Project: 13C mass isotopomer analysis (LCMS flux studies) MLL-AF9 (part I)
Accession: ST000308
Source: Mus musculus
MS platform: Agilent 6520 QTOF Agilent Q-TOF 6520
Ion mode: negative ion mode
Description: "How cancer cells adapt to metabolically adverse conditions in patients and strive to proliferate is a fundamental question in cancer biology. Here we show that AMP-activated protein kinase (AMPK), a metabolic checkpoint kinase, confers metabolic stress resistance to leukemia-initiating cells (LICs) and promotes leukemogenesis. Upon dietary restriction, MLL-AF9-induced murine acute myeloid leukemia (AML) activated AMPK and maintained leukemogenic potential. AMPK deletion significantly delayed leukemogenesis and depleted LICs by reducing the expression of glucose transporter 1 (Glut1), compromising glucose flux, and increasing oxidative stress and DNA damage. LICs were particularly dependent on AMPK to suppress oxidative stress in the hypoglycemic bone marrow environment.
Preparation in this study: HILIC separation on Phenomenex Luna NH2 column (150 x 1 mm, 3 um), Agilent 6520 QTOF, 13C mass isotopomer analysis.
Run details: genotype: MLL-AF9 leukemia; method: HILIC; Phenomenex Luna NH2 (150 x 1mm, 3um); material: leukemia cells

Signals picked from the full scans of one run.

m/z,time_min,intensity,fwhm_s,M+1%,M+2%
848.645,2.45,4.1e3,76,56,-
832.579,2.45,3.0e3,23,-,-
673.480,2.45,2.5e3,38,-,-
766.534,2.45,2.4e3,18,-,-
670.423,2.45,1.8e3,10,-,-
305.080,2.45,1.7e3,8,-,-
263.044,2.47,3.7e3,18,-,-
729.559,2.47,2.3e3,31,-,-
816.597,2.47,2.1e3,10,-,-
854.551,2.47,1.9e3,29,-,-
293.053,2.47,1.7e3,5,-,-
618.391,2.47,1.7e3,11,-,-
489.277,2.48,5.6e3,7,31,-
834.606,2.48,4.9e3,10,55,55
647.464,2.48,4.5e3,25,-,-
790.594,2.48,4.5e3,22,59,-
754.532,2.48,2.1e3,8,-,-
862.638,2.48,1.5e3,20,-,-
619.422,2.48,1.5e3,7,-,-
757.510,2.48,1.5e3,21,-,-
330.978,2.48,1.4e3,10,-,-
794.542,2.50,2.8e3,19,-,-
433.140,2.50,1.9e3,6,-,-
502.100,2.50,1.9e3,75,-,-
675.504,2.50,1.8e3,22,-,-
642.426,2.50,1.4e3,12,-,-
767.537,2.50,1.3e3,19,-,-
674.506,2.52,2.0e3,50,-,-
377.270,2.52,1.9e3,4,-,-
699.494,2.52,1.5e3,31,-,-
619.429,2.52,1.5e3,20,-,-
800.508,2.52,1.3e3,33,-,-
847.641,2.53,5.4e3,83,-,-
792.585,2.53,3.4e3,17,-,-
349.240,2.53,3.3e3,7,25,-
858.597,2.53,1.9e3,25,56,-
754.543,2.53,1.8e3,6,-,-
572.385,2.53,1.5e3,10,-,-
280.983,2.53,1.4e3,9,-,-
804.575,2.53,1.3e3,10,-,-
635.481,2.53,1.3e3,4,-,-
653.300,2.55,5.2e3,7,38,-
770.485,2.55,3.7e3,12,-,-
351.223,2.55,2.3e3,7,-,-
777.560,2.55,2.1e3,22,-,-
648.466,2.55,2.0e3,27,-,-
363.254,2.55,1.5e3,5,-,-
745.545,2.55,1.3e3,20,-,-
335.224,2.57,3.5e3,7,-,-
796.525,2.57,3.3e3,14,-,-
833.538,2.57,2.0e3,6,-,-
411.107,2.57,1.8e3,22,-,-
830.604,2.57,1.7e3,13,54,-
368.242,2.57,1.7e3,7,-,-
883.516,2.57,1.3e3,8,-,-
528.273,2.58,3.9e3,6,28,-
337.204,2.58,3.6e3,7,-,-
381.233,2.58,2.6e3,6,27,-
485.279,2.58,1.4e3,7,-,-
465.158,2.60,4.1e3,17,-,-
368.976,2.60,2.5e3,6,-,-
816.585,2.60,1.7e3,8,-,-
769.541,2.60,1.3e3,20,-,-
323.189,2.62,3.1e3,5,-,-
780.553,2.62,2.6e3,16,-,-
446.355,2.62,2.5e3,16,-,-
504.274,2.62,1.9e3,7,-,-
708.473,2.62,1.6e3,10,57,-
795.554,2.62,1.4e3,14,-,-
230.985,2.62,1.3e3,44,-,-
684.437,2.63,4.0e3,20,54,-
258.920,2.63,2.5e3,70,-,-
261.056,2.63,1.3e3,45,-,-
850.613,2.63,1.3e3,13,-,-
309.174,2.65,4.9e3,6,26,-
353.204,2.65,3.5e3,7,-,-
250.144,2.65,3.1e3,5,-,-
397.225,2.65,2.0e3,5,-,-
797.532,2.65,1.7e3,18,-,-
798.529,2.65,1.6e3,20,-,-
837.547,2.67,3.0e3,10,-,-
815.491,2.67,2.1e3,7,-,-
249.974,2.67,1.6e3,32,-,-
836.567,2.68,3.6e3,53,-,-
786.527,2.68,3.0e3,44,-,-
404.149,2.68,1.7e3,13,-,-
759.502,2.68,1.3e3,23,-,-
420.095,2.68,1.3e3,7,-,-
839.549,2.68,1.3e3,20,-,-
653.300,2.70,4.2e3,8,43,-
785.520,2.70,2.8e3,32,-,-
772.509,2.70,2.6e3,17,-,-
832.572,2.70,2.1e3,16,-,-
830.594,2.70,1.5e3,11,-,-
349.203,2.70,1.4e3,6,-,-
417.209,2.72,2.3e3,8,-,-
686.444,2.72,2.1e3,11,-,-
877.614,2.72,2.0e3,27,-,-
876.598,2.72,1.3e3,30,-,-
208.933,2.72,1.3e3,45,-,-
734.502,2.73,2.9e3,28,56,-
232.924,2.73,1.3e3,35,-,-
765.475,2.75,4.4e3,11,-,-
761.510,2.75,2.9e3,30,-,-
472.343,2.75,2.2e3,10,-,-
838.556,2.75,1.9e3,29,-,-
816.581,2.75,1.6e3,17,-,-
528.305,2.75,1.4e3,9,51,81
183.011,2.77,4.5e3,12,19,-
787.518,2.77,3.9e3,15,63,-
768.523,2.77,2.9e3,13,-,-
389.302,2.77,1.8e3,9,-,-
526.290,2.77,1.8e3,12,-,-
875.603,2.77,1.7e3,30,-,-
473.363,2.77,1.6e3,5,-,-
130.991,2.77,1.3e3,38,-,-
878.611,2.77,1.3e3,34,-,-
524.277,2.78,5.2e3,9,38,-
247.039,2.78,3.8e3,24,-,-
760.518,2.78,3.6e3,32,-,-
472.346,2.78,3.1e3,8,-,-
569.253,2.78,2.4e3,6,-,-
813.535,2.78,2.4e3,26,57,45
789.528,2.80,4.9e3,13,-,-
822.580,2.80,4.3e3,28,41,-
763.507,2.80,3.1e3,35,-,-
303.228,2.80,2.6e3,11,28,-
446.333,2.80,2.4e3,7,-,-
251.132,2.80,2.3e3,10,-,-
837.570,2.80,2.3e3,41,-,-
134.050,2.80,2.2e3,19,-,-
172.957,2.80,2.1e3,61,-,-
860.606,2.80,1.9e3,48,-,-
326.109,2.80,1.4e3,21,-,-
488.315,2.82,5.7e3,10,33,-
697.173,2.82,1.5e3,33,-,-
741.478,2.82,1.3e3,17,-,-
767.491,2.83,5.1e3,12,-,-
555.239,2.83,3.8e3,9,49,-
520.254,2.83,2.1e3,13,-,-
809.544,2.83,1.9e3,47,-,-
739.478,2.83,1.5e3,26,-,-
392.268,2.83,1.3e3,5,-,-
520.260,2.85,2.0e3,11,-,-
777.549,2.85,1.6e3,21,-,-
590.447,2.85,1.6e3,11,-,-
494.246,2.87,6.0e3,12,25,-
790.582,2.87,4.1e3,33,-,-
805.512,2.87,3.2e3,10,-,-
504.307,2.87,2.5e3,9,37,-
797.549,2.87,1.4e3,9,-,-
830.606,2.87,1.3e3,33,-,-
775.524,2.87,1.3e3,11,-,-
474.364,2.88,3.1e3,11,35,-
536.253,2.88,2.9e3,8,-,-
275.166,2.88,2.7e3,9,-,-
873.575,2.88,2.7e3,6,56,-
388.250,2.88,2.2e3,7,-,-
435.322,2.88,1.8e3,12,-,-
755.531,2.88,1.3e3,15,-,-
902.613,2.88,1.3e3,9,-,-
604.462,2.90,5.0e3,12,47,-
691.457,2.90,2.7e3,14,41,-
915.585,2.90,2.1e3,8,69,-
134.047,2.90,2.1e3,14,-,-
237.116,2.90,2.0e3,11,-,-
943.616,2.90,2.0e3,9,55,-
422.268,2.90,1.3e3,7,-,-
321.073,2.90,1.3e3,14,-,-
196.037,2.92,5.4e3,11,-,-
510.233,2.92,5.0e3,12,26,-
465.151,2.92,4.2e3,26,37,-
490.333,2.92,3.0e3,12,38,-
889.569,2.92,3.0e3,8,50,31
244.065,2.92,2.6e3,22,-,-
506.324,2.92,2.5e3,18,43,-
959.610,2.92,1.9e3,9,69,-
931.585,2.92,1.8e3,9,-,-
516.338,2.92,1.5e3,10,-,-
933.595,2.93,4.7e3,9,50,-
945.631,2.93,3.3e3,9,58,34
223.099,2.93,2.8e3,12,-,-
704.495,2.93,1.9e3,27,-,-
258.065,2.93,1.8e3,25,-,-
362.234,2.93,1.7e3,9,-,-
901.613,2.93,1.7e3,10,-,-
829.286,2.93,1.6e3,93,67,-
706.504,2.93,1.4e3,16,-,-
758.512,2.93,1.4e3,6,-,-
961.626,2.95,5.6e3,8,45,23
522.274,2.95,3.6e3,12,31,-
534.354,2.95,1.7e3,17,-,-
526.213,2.95,1.5e3,11,-,-
905.569,2.95,1.5e3,8,-,-
554.240,2.97,2.9e3,12,-,-
704.487,2.97,2.2e3,13,-,-
574.451,2.97,1.8e3,14,45,-
781.532,2.97,1.3e3,18,-,-
679.538,2.97,1.2e3,8,-,-
508.339,2.98,2.4e3,9,-,-
140.012,2.98,2.0e3,13,-,-
687.607,2.98,1.8e3,35,-,-
564.350,2.98,1.4e3,21,-,-
271.052,3.00,1.7e3,19,-,-
618.476,3.02,4.3e3,14,-,-
424.249,3.02,3.4e3,9,26,-
762.495,3.02,2.8e3,37,-,-
686.472,3.02,1.3e3,18,-,-
713.192,3.02,1.3e3,18,-,-
527.391,3.02,1.3e3,12,-,-
845.534,3.03,5.3e3,12,-,-
355.288,3.03,4.2e3,9,-,-
730.510,3.03,3.9e3,34,-,-
424.245,3.03,3.4e3,12,26,-
357.293,3.03,1.4e3,7,-,-
705.499,3.03,1.3e3,20,-,-
499.364,3.05,4.0e3,9,35,-
269.054,3.05,3.7e3,37,-,-
368.258,3.05,3.1e3,10,-,-
710.476,3.05,3.1e3,6,-,-
731.501,3.05,2.9e3,20,-,-
384.259,3.05,2.4e3,29,-,-
754.532,3.05,2.0e3,35,-,-
619.471,3.05,1.8e3,10,44,-
832.588,3.05,1.8e3,46,-,-
563.370,3.05,1.6e3,13,-,-
359.120,3.05,1.4e3,20,-,-
421.282,3.05,1.3e3,7,-,-
249.150,3.07,2.9e3,12,-,-
331.263,3.07,2.3e3,11,-,-
363.213,3.07,1.7e3,4,-,-
524.288,3.07,1.7e3,6,-,-
143.045,3.07,1.6e3,27,-,-
404.240,3.07,1.6e3,7,-,-
787.530,3.07,1.5e3,17,-,-
351.286,3.07,1.2e3,7,-,-
370.277,3.08,5.7e3,13,-,-
406.253,3.08,4.7e3,12,-,-
508.328,3.08,2.4e3,11,-,-
408.249,3.08,2.3e3,18,-,-
757.514,3.08,2.2e3,14,-,-
283.113,3.08,1.4e3,7,-,-
345.098,3.08,1.4e3,9,-,-
521.325,3.10,3.3e3,12,-,-
372.261,3.10,2.9e3,11,-,-
588.466,3.10,2.1e3,20,-,-
378.227,3.10,1.8e3,12,-,-
330.266,3.10,1.4e3,9,-,-
862.630,3.10,1.3e3,17,-,-
509.323,3.10,1.3e3,4,-,-
405.276,3.10,1.3e3,9,-,-
358.241,3.12,5.8e3,12,28,-
195.068,3.12,4.5e3,13,-,-
356.266,3.12,2.0e3,5,-,-
233.077,3.12,1.9e3,43,-,-
407.264,3.12,1.5e3,6,-,-
335.292,3.12,1.4e3,11,-,-
305.245,3.13,4.1e3,12,-,-
485.347,3.13,1.9e3,13,-,-
838.565,3.13,1.9e3,8,-,-
371.289,3.13,1.8e3,11,-,-
379.317,3.13,1.7e3,8,-,-
327.286,3.15,4.5e3,5,-,-
353.318,3.15,2.3e3,11,-,-
471.331,3.15,1.7e3,12,-,-
766.533,3.15,1.7e3,30,-,-
433.304,3.15,1.7e3,10,-,-
777.556,3.15,1.7e3,53,-,-
736.494,3.17,5.1e3,6,-,-
407.350,3.17,3.1e3,10,34,-
711.502,3.17,2.9e3,21,-,-
342.248,3.17,2.5e3,11,-,-
466.156,3.17,2.0e3,17,-,-
494.308,3.17,1.8e3,7,-,-
398.309,3.17,1.3e3,15,-,-
709.505,3.18,5.7e3,30,-,-
492.343,3.18,5.7e3,18,-,-
845.630,3.18,4.7e3,34,-,-
409.272,3.18,2.5e3,14,37,-
381.346,3.18,2.3e3,5,-,-
457.317,3.18,2.1e3,13,-,-
507.313,3.18,2.1e3,15,-,-
757.525,3.18,1.8e3,26,-,-
518.357,3.18,1.8e3,17,-,-
445.337,3.18,1.6e3,19,-,-
435.303,3.18,1.4e3,18,-,-
833.560,3.18,1.2e3,8,-,-
805.985,3.20,3.4e3,4,-,-
493.316,3.20,2.7e3,13,-,-
339.207,3.20,2.2e3,11,-,-
271.226,3.20,2.0e3,12,-,-
367.353,3.20,2.0e3,17,-,-
297.277,3.22,4.6e3,9,22,-
365.257,3.22,3.3e3,11,-,-
794.533,3.22,3.2e3,14,-,-
512.333,3.22,2.3e3,12,-,-
778.552,3.22,1.9e3,48,-,-
317.224,3.22,1.5e3,12,-,-
141.016,3.22,1.3e3,62,-,-
377.246,3.22,1.3e3,15,-,-
465.160,3.23,4.7e3,8,38,-
337.309,3.23,3.5e3,12,-,-
689.428,3.23,3.5e3,9,42,-
414.302,3.23,2.4e3,16,-,-
783.529,3.23,1.4e3,24,-,-
416.290,3.23,1.4e3,11,-,-
383.351,3.25,4.1e3,14,-,-
790.575,3.25,2.6e3,15,-,-
419.324,3.25,1.9e3,25,-,-
181.055,3.25,1.9e3,15,-,-
337.230,3.25,1.3e3,6,-,-
820.611,3.27,4.9e3,4,-,-
422.248,3.27,4.7e3,18,33,-
702.537,3.27,4.1e3,86,38,-
691.454,3.27,4.0e3,17,42,-
495.344,3.27,3.9e3,13,-,-
693.471,3.27,2.3e3,18,-,-
409.369,3.27,1.6e3,10,-,-
267.232,3.27,1.4e3,13,-,-
390.826,3.27,1.3e3,43,-,-
467.318,3.28,3.8e3,10,43,-
780.542,3.28,2.1e3,42,-,-
345.091,3.28,1.7e3,32,-,-
468.329,3.28,1.5e3,30,-,-
816.583,3.28,1.3e3,31,-,-
429.290,3.28,1.3e3,7,-,-
791.555,3.30,2.7e3,19,-,-
744.523,3.30,2.7e3,26,-,-
792.565,3.30,2.6e3,32,-,-
718.480,3.30,2.3e3,18,-,-
351.220,3.32,4.1e3,16,-,-
121.029,3.32,3.9e3,13,-,-
753.549,3.32,2.6e3,103,-,-
419.329,3.32,2.1e3,9,-,-
245.044,3.32,1.9e3,27,-,-
639.479,3.32,1.5e3,19,61,-
293.182,3.32,1.4e3,11,-,-
735.522,3.33,5.0e3,30,-,-
733.542,3.33,2.8e3,21,-,-
661.399,3.33,1.6e3,8,-,-
395.091,3.33,1.3e3,30,-,-
388.826,3.33,1.3e3,13,-,-
239.127,3.35,2.8e3,10,-,-
134.048,3.35,2.6e3,22,-,-
452.338,3.35,2.3e3,24,-,-
345.261,3.35,2.3e3,16,-,-
807.569,3.35,1.8e3,10,-,-
478.274,3.35,1.4e3,6,-,-
798.540,3.37,5.5e3,35,37,22
242.077,3.37,5.1e3,33,-,-
279.159,3.37,4.2e3,14,22,-
820.598,3.37,3.8e3,4,-,-
477.254,3.38,3.7e3,16,-,-
490.320,3.38,2.8e3,17,-,-
216.035,3.38,2.3e3,11,-,-
834.601,3.38,2.2e3,30,-,-
710.520,3.38,2.1e3,17,-,-
427.323,3.38,1.8e3,11,-,-
673.481,3.38,1.7e3,19,-,-
403.313,3.40,3.1e3,19,38,-
280.052,3.40,2.7e3,11,-,-
475.236,3.40,1.3e3,13,-,-
737.516,3.42,4.1e3,32,-,-
441.275,3.42,3.8e3,16,-,-
258.062,3.42,2.7e3,32,-,-
167.037,3.42,2.4e3,15,-,-
402.323,3.42,2.1e3,28,-,-
729.556,3.42,1.8e3,55,-,-
439.266,3.42,1.5e3,11,-,-
442.287,3.42,1.2e3,15,-,-
733.525,3.43,3.4e3,23,53,-
782.534,3.43,3.2e3,45,-,-
557.286,3.43,2.0e3,15,-,-
711.517,3.43,1.9e3,16,-,-
447.134,3.43,1.6e3,17,-,-
439.275,3.43,1.4e3,12,-,-
850.636,3.43,1.4e3,28,52,-
391.352,3.43,1.3e3,19,-,-
804.549,3.43,1.3e3,21,-,-
533.288,3.43,1.3e3,19,-,-
451.226,3.45,2.1e3,13,-,-
396.277,3.45,1.8e3,78,-,-
369.241,3.47,1.9e3,40,-,-
688.485,3.47,1.7e3,9,-,-
531.277,3.47,1.6e3,18,-,-
671.618,3.47,1.4e3,53,-,-
199.132,3.47,1.4e3,7,-,-
713.187,3.47,1.4e3,67,-,-
261.056,3.47,1.3e3,128,-,-
447.339,3.47,1.3e3,19,-,-
759.529,3.48,4.6e3,25,60,24
732.517,3.48,3.6e3,48,-,-
413.247,3.48,3.6e3,14,-,-
783.534,3.48,1.7e3,40,-,-
688.609,3.48,1.3e3,22,-,-
353.048,3.50,5.5e3,13,22,-
449.224,3.50,4.2e3,14,-,-
768.544,3.50,2.9e3,65,-,-
662.483,3.50,2.0e3,29,42,-
513.308,3.50,1.3e3,9,-,-
